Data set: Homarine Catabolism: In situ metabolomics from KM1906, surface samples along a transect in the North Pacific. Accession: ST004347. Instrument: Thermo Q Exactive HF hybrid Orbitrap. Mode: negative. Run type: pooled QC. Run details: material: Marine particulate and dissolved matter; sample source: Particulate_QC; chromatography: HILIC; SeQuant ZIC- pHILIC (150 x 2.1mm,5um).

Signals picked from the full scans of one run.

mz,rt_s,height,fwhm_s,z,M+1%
235.121,747,5.8e4,8,-,-
102.055,747,5.6e4,29,-,-
198.053,747,5.5e4,5,-,-
235.953,747,5.5e4,6,-,-
61.017,748,4.1e5,10,-,-
146.024,748,6.1e4,20,-,-
99.008,748,5.2e4,8,-,-
389.126,749,1.6e5,13,-,-
355.154,749,7.7e4,11,-,-
391.123,749,6.4e4,7,-,-
77.053,750,3.1e5,12,-,-
341.109,750,2.4e5,15,-,-
152.970,750,1.8e5,154,-,-
316.045,750,5.0e4,12,-,-
147.029,751,2.2e5,27,-,-
102.026,751,1.1e5,10,-,-
337.906,751,8.7e4,51,-,-
375.131,751,7.3e4,8,-,-
375.119,751,3.4e5,10,-,-
433.109,751,6.1e4,7,-,-
391.096,751,5.3e4,7,-,-
93.018,751,5.0e4,19,-,-
212.132,752,1.1e5,58,-,-
193.973,753,4.8e4,15,-,-
171.006,754,3.6e5,25,-,-
665.215,754,1.3e5,11,-,-
606.075,754,9.2e4,14,-,-
258.038,754,9.2e4,13,-,-
325.185,754,7.0e4,21,-,-
141.965,754,5.4e4,28,-,-
61.001,755,2.5e5,53,-,-
135.970,755,7.6e4,37,-,-
74.024,755,6.2e4,11,-,-
145.013,756,3.1e5,13,-,-
76.997,756,4.6e4,8,-,-
61.115,757,1.3e5,27,-,-
171.015,758,4.1e5,15,-,-
145.051,758,3.7e5,5,-,-
65.013,758,2.6e5,5,-,-
136.051,758,2.0e5,6,-,-
163.062,758,1.9e5,4,-,-
66.009,758,1.7e5,6,-,-
124.051,758,1.3e5,15,-,-
275.125,758,1.1e5,14,-,-
189.077,758,1.1e5,5,-,-
144.056,758,7.8e4,15,-,-
172.062,758,7.8e4,6,-,-
91.029,759,3.9e5,6,-,-
68.013,759,2.5e5,5,-,-
134.035,759,2.3e5,6,-,-
101.023,759,2.1e5,18,-,-
138.066,759,1.2e5,6,-,-
111.055,759,1.1e5,6,-,-
133.040,759,8.0e4,8,-,-
288.909,759,7.0e4,16,-,-
121.040,759,6.7e4,5,-,-
184.062,759,6.2e4,6,-,-
61.017,760,2.8e5,5,-,-
150.937,761,1.3e5,115,-,-
437.115,761,5.7e4,8,-,-
293.176,761,4.6e4,9,-,-
167.996,762,1.3e5,15,-,-
323.029,762,1.2e5,19,-,-
174.974,762,5.9e4,20,-,-
207.953,763,9.2e4,53,-,-
115.003,763,6.3e4,11,-,-
215.083,763,5.7e4,14,-,-
283.638,764,6.9e4,165,-,-
208.950,765,1.2e5,87,-,-
157.000,765,6.0e4,42,-,-
123.948,765,4.6e4,19,-,-
421.076,766,1.4e5,11,-,-
61.018,768,1.4e5,14,-,-
273.157,768,8.6e4,16,-,-
206.163,768,5.5e4,15,-,-
75.008,769,1.5e5,80,-,-
249.970,769,6.8e4,27,-,-
72.992,769,6.6e4,11,-,-
94.029,769,5.2e4,5,-,-
188.954,770,7.5e4,28,-,-
156.943,771,1.6e5,163,-,-
142.962,771,6.3e4,20,-,-
96.056,772,7.3e4,9,-,-
150.950,772,6.2e4,5,-,-
96.976,773,4.3e5,15,-,-
227.020,773,9.5e4,27,-,-
108.019,774,1.4e5,12,-,-
301.163,774,1.1e5,21,-,-
165.077,774,6.0e4,12,-,-
146.035,774,5.9e4,12,-,-
65.997,776,2.1e5,6,-,-
333.060,776,2.0e5,10,-,-
61.001,776,1.9e5,12,-,-
162.066,776,1.7e5,12,-,-
152.046,776,1.2e5,9,-,-
114.019,776,1.2e5,13,-,-
69.008,776,8.6e4,9,-,-
97.040,776,8.3e4,12,-,-
173.046,776,8.1e4,33,-,-
99.019,776,6.9e4,9,-,-
